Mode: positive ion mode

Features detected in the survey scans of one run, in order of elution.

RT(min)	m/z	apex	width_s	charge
1.98	321.058	6.8e3	1	-
1.98	282.119	7.7e3	2	-
1.99	265.080	6.9e3	2	-
2.00	218.151	6.6e3	10	-
2.01	364.876	2.4e4	2	-
2.01	365.205	1.5e4	2	3
2.01	255.942	9.3e3	4	-
2.02	88.953	2.6e4	2	-
2.02	336.069	2.1e4	2	-
2.02	318.879	1.3e4	2	-
2.02	188.918	1.1e4	1	-
2.02	88.022	1.1e4	1	-
2.02	77.038	1.0e4	1	-
2.02	221.093	8.6e3	2	-
2.02	100.111	8.3e3	2	-
2.02	368.846	6.1e3	1	-
2.02	185.023	7.7e3	63	-
2.02	290.944	6.6e3	120	-
2.02	257.975	6.2e3	6	-
2.04	427.225	3.8e4	2	2
2.04	315.678	1.4e4	2	2
2.04	236.073	8.1e3	9	-
2.04	348.103	8.1e3	2	-
2.05	247.128	2.1e4	2	-
2.05	472.238	1.2e4	2	1
2.05	201.123	7.0e3	3	1
2.05	273.058	6.9e3	2	-
2.06	311.123	1.2e4	2	-
2.07	295.127	1.3e4	2	-
2.07	358.695	7.2e3	2	2
2.08	160.986	1.3e4	121	-
2.08	395.906	6.9e3	2	3
2.08	298.042	6.3e3	11	-
2.08	360.201	6.2e3	2	-
2.09	427.140	1.9e4	2	1
2.10	128.045	5.5e4	2	-
2.11	220.117	5.9e4	2	-
2.11	258.064	2.2e4	2	-
2.11	242.100	1.8e4	2	-
2.11	195.122	9.4e3	2	-
2.11	150.049	7.4e3	2	-
2.11	138.541	7.4e3	2	-
2.11	129.536	6.8e3	2	-
2.11	233.077	6.6e3	2	-
2.11	299.091	5.7e3	2	-
2.13	334.112	2.6e4	2	1
2.13	180.088	1.2e4	2	1
2.13	350.085	5.7e3	2	-
2.15	201.123	1.2e4	2	1
2.15	229.118	9.1e3	3	-
2.15	456.243	6.5e3	3	1
2.15	406.200	6.3e3	2	2
2.15	257.975	5.5e3	4	-
2.17	257.979	6.0e3	6	-
2.17	330.172	5.5e3	3	-
2.18	406.233	8.3e3	2	3
2.19	236.070	7.1e3	4	-
2.19	207.110	1.2e4	2	1
2.19	408.886	6.1e3	2	3
2.19	239.966	5.7e3	10	-
2.20	118.122	6.3e3	21	-
2.20	201.043	6.2e3	2	-
2.22	233.155	7.5e3	2	-
2.22	417.244	5.5e4	2	1
2.22	297.669	2.3e4	3	2
2.22	446.259	1.1e4	2	1
2.22	334.160	1.0e4	2	1
2.22	316.143	8.9e3	1	2
2.22	593.327	8.8e3	2	1
2.23	517.260	1.5e4	3	1
2.23	384.183	1.3e4	3	-
2.23	418.244	7.8e3	2	1
2.23	729.409	7.3e3	2	1
2.23	344.180	5.4e3	2	-
2.23	256.459	5.7e3	2	-
2.23	630.344	5.4e3	2	-
2.24	302.195	4.6e4	2	1
2.24	485.358	1.3e4	2	1
2.24	255.945	1.1e4	9	-
2.24	236.070	6.5e3	8	-
2.24	585.286	6.2e3	3	-
2.25	218.151	7.1e3	83	-
2.25	239.969	5.7e3	3	-
2.25	257.975	5.6e3	6	-
2.26	206.049	8.1e3	2	-
2.26	480.263	5.7e3	3	2
2.26	403.877	5.7e3	2	3
2.26	391.229	5.5e4	2	3
2.26	586.341	1.1e4	2	2
2.27	229.152	9.6e3	3	-
2.27	272.933	6.8e3	27	-
2.27	270.188	6.3e3	4	-
2.27	70.013	5.5e3	108	-
2.28	476.758	7.8e3	2	2
2.28	318.176	5.7e3	2	3
2.30	239.149	1.4e4	3	-
2.30	262.133	1.2e4	2	-
2.30	139.018	9.6e3	121	-
2.30	136.062	8.6e3	3	-
2.30	298.097	2.9e4	2	-
2.30	544.054	1.1e4	2	-
2.30	588.821	7.1e3	2	-
2.30	561.565	6.5e3	2	2
2.30	588.570	5.8e3	2	2
2.31	571.060	9.4e3	2	2
2.31	543.812	8.8e3	2	2
2.31	571.307	8.0e3	2	-
2.31	561.814	7.5e3	2	-
2.31	570.809	6.5e3	2	-
2.31	142.976	2.5e4	24	-
2.31	569.319	8.7e3	2	-
2.31	569.067	6.8e3	2	2
2.31	502.269	5.6e3	2	3
2.31	236.073	5.4e3	4	-
2.32	551.310	1.1e4	2	2
2.32	551.560	1.1e4	2	-
2.32	734.743	6.1e3	2	3
2.32	276.181	7.4e3	2	-
2.33	229.155	1.9e4	3	-
2.33	346.222	1.6e4	2	1
2.33	348.176	7.0e3	3	1
2.33	485.359	6.4e4	2	1
2.33	243.184	3.4e4	2	-
2.33	160.075	1.1e4	2	-
2.33	302.082	5.8e3	3	-
2.34	159.092	6.0e4	2	-
2.34	143.074	5.9e4	1	-
2.34	188.318	5.3e4	2	-
2.34	117.058	4.9e4	2	-
2.34	132.081	4.8e4	2	1
2.34	115.055	4.5e4	2	1
2.34	227.078	3.5e4	2	-
2.34	289.049	3.2e4	3	1
2.34	142.065	2.8e4	2	-
2.34	130.064	2.6e4	2	1
2.34	447.134	1.8e4	2	-
2.34	243.044	1.8e4	2	-
2.34	306.039	1.4e4	2	-
2.34	373.002	1.0e4	2	-
2.34	284.071	1.0e4	2	-
2.34	622.078	8.2e3	3	2
2.34	91.054	7.6e3	2	-
2.34	341.014	7.3e3	2	-
2.34	622.327	1.1e4	2	-
2.34	498.069	5.9e3	3	-
2.35	261.143	1.7e4	2	-
2.35	622.072	6.5e3	3	2
2.35	590.311	1.3e4	2	-
2.35	416.250	1.0e4	2	2
2.36	708.362	8.6e3	2	-
2.36	590.062	8.3e3	2	2
2.36	566.893	6.8e3	2	-
2.36	654.342	6.4e3	2	2
2.37	708.110	5.9e3	2	2
2.37	567.090	5.5e3	3	-
2.37	386.629	2.3e4	2	2
2.37	734.300	2.2e4	2	1
2.38	143.996	6.1e4	69	-
2.38	441.332	1.5e4	2	-
2.38	577.263	8.2e3	2	-
2.38	297.672	5.4e3	3	2
2.38	475.255	9.4e3	3	2
2.38	718.042	8.1e3	2	3
2.38	376.170	7.3e3	4	-
2.38	228.591	6.2e3	2	-
2.39	281.113	3.4e4	2	-
2.39	682.036	1.4e4	2	3
2.39	475.507	8.4e3	3	-
2.39	418.229	7.2e3	2	-
2.39	633.330	6.6e3	2	3
2.39	532.532	1.1e4	2	2
2.40	507.519	5.4e3	2	-
2.40	692.042	1.8e4	2	3
2.40	564.792	8.6e3	2	2
2.40	437.260	8.6e3	2	2
2.40	565.046	6.6e3	2	-
2.40	564.543	5.4e3	2	-
2.41	500.766	1.2e4	2	-
2.41	500.518	1.1e4	2	2
2.41	618.563	7.8e3	2	2
2.41	590.303	8.7e3	2	-
2.41	618.813	8.6e3	3	2
2.41	443.239	6.3e3	3	2
2.41	590.052	5.6e3	4	-
2.42	261.147	6.3e4	1	-
2.42	132.103	6.3e3	3	-
2.42	442.558	1.6e4	2	3
2.42	390.188	9.3e3	1	1
2.43	558.287	6.7e3	2	-
2.43	572.287	6.7e3	2	3
2.44	283.175	2.4e4	2	1
2.44	686.316	1.8e4	2	1
2.44	362.637	1.1e4	2	-
2.45	155.155	1.8e4	2	1
2.45	316.212	2.0e4	2	1
2.46	112.978	1.4e4	125	-
2.46	118.122	6.3e3	25	-
2.47	434.876	7.0e3	2	3
2.48	458.889	8.2e3	2	-
2.48	301.119	6.9e3	4	-
2.49	477.561	1.8e4	2	3
2.49	384.774	1.7e4	2	2
2.50	520.242	3.7e4	3	3
2.50	760.881	2.6e4	3	2
2.50	174.022	1.6e4	2	-
2.50	532.892	7.8e3	2	3
2.50	514.914	7.2e3	2	3
2.50	507.593	5.8e3	3	3
2.50	128.019	1.4e4	111	-
2.50	779.854	1.2e4	2	2
2.50	771.871	8.9e3	3	2
2.51	344.182	1.4e4	2	1
2.52	88.952	2.3e4	2	-
2.52	198.941	2.1e4	1	-
2.52	318.879	1.4e4	2	-
2.52	273.955	1.3e4	16	-
2.52	88.022	1.2e4	1	-
2.52	194.153	1.2e4	126	-
2.52	231.907	1.1e4	5	-
2.52	151.035	1.1e4	15	1
2.52	120.080	1.0e4	3	-
2.52	280.097	8.4e3	2	-
2.52	77.037	6.4e3	2	-
2.52	167.012	1.9e4	121	-
2.52	585.375	1.6e4	2	1
2.53	392.677	2.7e4	3	-
2.53	255.945	1.4e4	18	-
2.53	402.413	5.7e3	2	-
2.53	765.369	3.4e4	2	2
2.53	523.234	3.3e4	2	3
2.53	392.929	2.3e4	2	-
2.53	517.908	9.0e3	1	3
2.53	535.882	7.6e3	2	-
2.53	784.340	6.9e3	2	2
2.53	402.163	5.7e3	2	-
2.53	490.208	5.6e3	2	-
2.54	295.129	2.4e4	2	-
2.54	396.877	1.7e4	3	3
2.54	472.791	5.9e3	2	2
2.54	263.138	5.7e3	3	-
2.55	560.253	1.3e4	2	3
2.55	130.159	1.0e4	3	-
2.55	820.901	9.9e3	2	2
2.56	349.184	6.3e4	2	1
2.56	327.200	3.1e4	2	1
2.56	344.227	1.9e4	2	-
2.56	500.264	6.0e3	2	3
2.56	365.155	5.7e3	2	1
2.57	481.221	6.9e3	2	2
2.57	547.760	1.3e4	2	2
2.57	378.159	5.8e3	2	3
2.58	358.197	2.8e4	2	-
2.59	246.170	1.6e4	2	-
2.59	459.988	5.7e3	2	-
2.60	583.277	1.3e4	2	2
2.60	144.102	5.5e3	2	-
2.60	660.775	4.5e4	2	-
2.60	660.917	4.4e4	2	-
2.60	770.734	4.3e4	2	-
2.60	660.631	4.1e4	2	-
2.60	770.567	3.5e4	2	3
2.60	661.062	2.9e4	2	-
2.60	679.209	2.8e4	2	-
2.60	771.068	2.8e4	2	-
2.60	792.072	2.3e4	2	-
2.60	678.928	2.1e4	2	-
2.60	679.354	1.9e4	2	-
2.60	827.924	1.7e4	2	3
2.60	661.203	1.7e4	2	-
2.60	578.430	1.7e4	2	-
2.60	578.178	1.7e4	2	2
2.60	792.407	1.6e4	2	-
2.60	578.557	1.5e4	3	-
2.60	710.366	1.5e4	2	-
2.60	660.486	1.5e4	3	-
2.60	770.402	1.4e4	2	1
2.60	679.494	1.2e4	2	-
2.60	594.315	1.2e4	3	-
2.60	924.875	1.1e4	3	-
2.60	828.585	1.1e4	3	-
2.60	621.448	1.0e4	2	-
2.60	661.344	1.0e4	2	-
2.60	924.473	9.8e3	2	1
2.60	594.185	9.6e3	2	2
2.60	594.563	8.8e3	3	-
2.60	925.082	8.7e3	2	-
2.60	791.737	8.7e3	2	-
2.60	777.056	8.3e3	3	3
2.60	678.779	8.2e3	2	1
2.60	578.676	8.0e3	2	-
2.60	456.234	7.3e3	2	-
2.60	827.753	7.3e3	3	1
2.60	950.488	7.0e3	2	-
2.60	578.055	6.7e3	2	-
2.60	776.894	6.7e3	2	3
2.60	671.348	6.6e3	3	-
2.60	993.500	5.8e3	2	-
2.61	709.937	3.3e4	2	-
2.61	710.079	3.3e4	2	-
2.61	679.067	3.0e4	2	-
2.61	679.216	2.7e4	2	-
2.61	828.091	2.4e4	2	-
2.61	709.792	2.4e4	2	1
2.61	710.222	2.4e4	2	-
2.61	578.302	2.2e4	2	-
2.61	791.912	1.9e4	2	3
2.61	828.422	1.7e4	2	-
2.61	670.922	1.4e4	2	-
2.61	782.574	1.3e4	2	-
2.61	671.062	1.2e4	2	-
2.61	670.776	1.2e4	3	1
2.61	782.411	1.1e4	2	3
2.61	924.672	1.1e4	3	-
2.61	594.435	1.0e4	2	-
2.61	671.207	9.8e3	2	-
2.61	621.194	8.8e3	2	2
2.61	710.509	8.8e3	2	-
2.61	709.649	8.6e3	2	1
2.61	621.572	8.2e3	2	-
2.61	782.909	8.2e3	2	-
2.61	749.220	7.5e3	2	3
2.61	642.622	7.2e3	2	-
2.61	587.311	7.1e3	2	-
2.61	950.289	6.9e3	2	-
2.61	642.341	6.9e3	2	-
2.61	679.642	6.7e3	2	-
2.61	993.704	6.4e3	2	-
2.61	834.411	6.3e3	2	3
2.61	587.054	6.2e3	2	-
2.61	652.805	5.0e4	2	2
2.61	448.188	1.4e4	3	3
2.61	642.480	1.0e4	2	-
2.61	587.183	6.3e3	2	-
2.62	749.386	7.7e3	3	2
2.62	403.894	7.6e3	2	-
2.62	404.223	5.5e3	2	-
2.62	442.591	1.2e4	2	3
2.63	383.897	2.2e4	2	3
2.63	608.312	6.3e3	2	2
2.63	586.328	5.4e3	2	-
2.63	575.336	1.1e4	2	2
2.64	320.124	1.3e4	2	1
2.64	733.850	8.1e3	3	1
2.64	502.218	6.4e3	2	-
2.64	734.341	5.8e3	2	2
2.64	246.170	9.7e3	2	-
2.64	483.940	6.9e3	2	3
2.64	363.205	5.7e3	2	2
2.64	363.454	5.4e3	2	-
2.66	393.208	4.1e4	2	1
2.66	388.253	3.3e4	2	1
2.66	594.110	6.5e3	2	-
2.67	371.224	1.6e4	3	-
2.67	272.936	7.3e3	2	-
2.67	593.906	6.8e3	3	-
2.67	667.095	2.3e4	2	2
2.67	666.843	1.6e4	2	2
2.67	257.979	5.4e3	3	-
2.68	255.942	1.2e4	2	-
2.68	687.318	6.0e3	2	-
2.68	699.355	5.9e3	2	2
2.69	543.618	4.8e4	2	3
2.69	272.186	2.1e4	1	-
2.69	417.452	1.2e4	2	2
2.69	215.125	1.1e4	3	-
2.69	377.144	1.1e4	2	-
2.69	417.703	1.1e4	2	-
2.69	556.266	8.1e3	2	3
2.69	814.915	7.3e3	2	2
2.69	543.945	3.7e4	2	3
2.69	617.360	1.1e4	2	1
2.70	147.091	1.4e4	3	1
2.70	272.933	7.7e3	14	-
2.70	544.614	6.1e3	3	3
2.70	777.882	2.5e4	2	2
2.70	759.169	2.2e4	3	-
2.70	541.286	2.0e4	2	1
2.70	777.631	1.8e4	3	1
2.70	948.209	1.3e4	2	2
2.70	948.960	7.1e3	4	-
2.71	758.973	2.8e4	2	1
2.71	758.770	2.5e4	2	1
2.71	759.176	2.3e4	1	-
2.71	948.457	1.5e4	3	-
2.71	759.374	1.4e4	2	-
2.71	758.573	1.0e4	2	1
2.71	541.780	9.0e3	3	-
2.71	239.969	6.5e3	2	-
2.71	766.559	6.2e3	3	-
2.71	766.361	5.9e3	1	-
2.71	330.206	5.5e3	2	-
2.72	346.196	7.8e3	2	-
2.72	583.698	7.1e3	2	-
2.72	511.759	1.1e4	2	-
2.72	516.307	1.0e4	2	2
2.72	511.508	1.0e4	2	2
2.72	486.753	6.4e3	2	-
2.72	486.584	6.4e3	2	3
2.72	583.904	5.6e3	2	-
2.73	622.800	7.7e3	2	2
